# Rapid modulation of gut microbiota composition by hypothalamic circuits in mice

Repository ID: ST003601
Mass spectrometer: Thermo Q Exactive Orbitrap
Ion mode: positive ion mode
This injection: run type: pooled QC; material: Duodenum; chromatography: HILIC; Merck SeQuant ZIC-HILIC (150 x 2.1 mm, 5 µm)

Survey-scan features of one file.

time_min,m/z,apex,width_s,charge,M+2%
18.28,218.1498,9.3e5,13,-,-
18.28,114.0686,4.3e5,13,-,-
18.28,240.1315,2.0e5,13,-,-
18.28,114.0624,1.8e5,61,-,-
18.28,92.0368,3.5e4,196,-,-
18.28,345.0773,3.5e4,42,-,-
18.28,164.1069,3.3e4,109,-,-
18.28,239.1487,3.2e4,55,-,-
18.28,758.5669,2.7e4,29,-,-
18.28,159.1240,2.5e4,42,-,-
18.33,83.0403,1.4e5,39,-,-
18.39,289.1614,1.4e5,13,-,-
18.39,85.0761,2.6e4,71,-,-
18.44,248.1602,1.1e6,13,1,-
18.44,270.1422,1.8e5,13,-,-
18.44,303.1772,8.2e4,13,-,-
18.44,572.2414,5.3e4,13,-,-
18.44,526.3607,2.8e4,13,-,-
18.49,161.1284,4.7e5,13,-,-
18.49,204.1342,2.4e5,13,-,-
18.49,139.0978,1.4e5,16,-,-
18.49,319.1724,4.3e4,13,-,-
18.49,122.0712,2.9e4,87,-,-
18.60,262.1507,3.1e5,19,-,-
18.60,284.1326,5.1e4,13,-,-
18.66,246.1559,1.3e5,16,-,-
18.71,261.1554,1.6e5,13,-,-
18.71,114.0343,6.7e4,20,-,-
18.71,132.1070,3.7e4,26,-,-
18.76,218.1497,2.0e5,13,-,-
18.76,206.1518,1.8e5,20,2,-
18.76,275.1710,1.1e5,13,-,-
18.76,230.2112,3.8e4,90,-,-
18.76,77.0426,3.1e4,20,-,-
18.82,175.1441,3.4e4,32,-,-
18.82,157.1699,2.8e4,13,-,-
18.87,141.1134,6.0e5,29,-,-
18.87,128.1433,2.5e4,106,-,-
18.93,234.1446,3.9e5,13,-,-
18.93,256.1265,1.1e5,13,-,-
18.98,130.1338,1.3e5,13,-,-
18.98,181.0970,3.4e4,238,-,-
18.98,141.9833,2.7e4,103,-,-
18.98,134.1175,2.6e4,52,-,-
19.03,76.0393,7.7e5,19,-,-
19.03,181.0143,3.2e4,113,-,-
19.09,114.0688,3.1e5,16,-,-
19.09,110.0600,1.0e5,29,-,-
19.09,156.1495,8.7e4,16,-,-
19.09,267.9624,2.7e4,119,-,-
19.14,79.9898,5.9e5,106,-,-
19.14,611.5428,4.3e4,537,-,-
19.14,140.1069,3.4e4,52,-,-
19.14,132.0032,3.2e4,90,-,-
19.14,156.1131,3.0e4,334,-,-
19.20,141.1134,5.4e5,35,-,-
19.20,83.0577,4.1e5,16,-,-
19.20,88.1120,3.2e5,719,-,-
19.20,83.0805,1.4e5,35,-,-
19.20,75.0998,9.6e4,636,-,-
19.20,109.0761,7.0e4,23,-,-
19.20,199.9171,2.8e4,103,-,-
19.20,192.0766,2.5e4,32,-,-
19.25,228.0073,3.0e4,151,-,-
19.25,158.1539,3.0e4,219,-,-
19.25,758.5666,2.9e4,84,-,-
19.31,76.0393,8.5e5,23,-,-
19.31,395.7150,3.5e4,16,-,-
19.31,190.9793,3.1e4,13,-,-
19.31,116.0723,2.8e4,26,-,-
19.36,117.1386,3.4e4,16,-,-
19.36,168.1130,3.2e4,68,-,-
19.36,293.8954,3.0e4,103,-,-
19.36,373.3135,3.0e4,109,-,-
19.36,105.9534,2.6e4,58,-,-
19.41,144.9821,1.3e6,145,-,-
19.41,107.9668,1.1e6,183,-,-
19.41,192.9444,2.5e5,97,-,-
19.41,168.1230,1.4e5,405,-,-
19.41,209.9459,1.2e5,110,-,-
19.41,128.1070,1.1e5,466,-,-
19.41,175.9542,8.1e4,100,-,-
19.41,135.0028,7.5e4,84,-,-
19.41,277.9216,6.3e4,93,-,-
19.41,85.0760,3.0e4,131,-,-
19.41,164.9299,2.6e4,65,-,-
19.47,88.0757,8.5e5,520,-,-
19.47,123.0552,7.7e5,103,-,-
19.47,171.1491,3.8e5,504,-,-
19.47,148.9934,3.8e5,100,-,-
19.47,123.9407,2.3e5,103,-,-
19.47,114.0628,1.6e5,29,-,-
19.47,114.0913,1.5e5,492,-,-
19.47,151.0964,1.5e5,665,-,-
19.47,142.9480,1.0e5,97,-,-
19.47,154.9901,5.9e4,212,-,-
19.47,227.9254,4.3e4,93,-,-
19.47,167.9224,4.0e4,94,-,-
19.47,156.1018,2.9e4,337,-,-
19.47,183.9746,2.8e4,65,-,-
